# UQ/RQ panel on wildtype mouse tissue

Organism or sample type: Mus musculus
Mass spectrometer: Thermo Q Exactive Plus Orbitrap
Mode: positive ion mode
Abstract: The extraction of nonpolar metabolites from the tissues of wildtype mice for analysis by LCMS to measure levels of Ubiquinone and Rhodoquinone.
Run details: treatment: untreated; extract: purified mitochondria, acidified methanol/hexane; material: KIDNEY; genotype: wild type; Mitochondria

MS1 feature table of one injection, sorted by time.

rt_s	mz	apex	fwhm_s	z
39	769.009	3.9e4	3	-
39	738.541	7.3e4	43	-
39	944.483	3.7e4	5	-
39	862.606	4.5e4	1	-
39	931.578	4.2e4	2	-
39	908.512	4.1e4	1	-
39	832.234	4.0e4	1	-
40	824.468	6.9e4	4	1
40	645.305	6.2e4	2	-
40	850.494	4.3e4	3	-
40	867.470	4.2e4	1	-
40	743.551	6.3e4	27	-
40	638.331	4.3e4	2	-
40	662.326	4.2e4	2	-
40	733.560	4.2e4	1	-
40	765.617	8.5e4	4	-
40	621.301	8.2e4	2	1
40	829.553	5.1e4	2	-
40	693.526	3.8e4	18	-
41	603.293	4.0e4	2	-
41	725.529	9.3e4	66	-
41	829.537	4.8e4	1	-
41	731.609	1.1e5	58	-
41	769.844	9.8e4	5	-
41	792.822	6.3e4	4	-
41	841.567	4.4e4	5	-
41	931.583	4.3e4	1	-
41	867.462	3.7e4	4	-
41	860.519	6.3e4	4	-
41	957.518	5.9e4	1	-
41	799.666	4.9e4	10	-
41	943.485	3.9e4	5	-
42	877.548	4.8e4	1	-
42	603.282	4.0e4	2	-
42	602.279	6.1e4	2	-
42	908.533	3.7e4	1	-
42	666.400	3.6e4	2	-
42	832.243	4.9e4	4	-
42	616.184	5.0e4	2	-
42	626.215	4.0e4	2	-
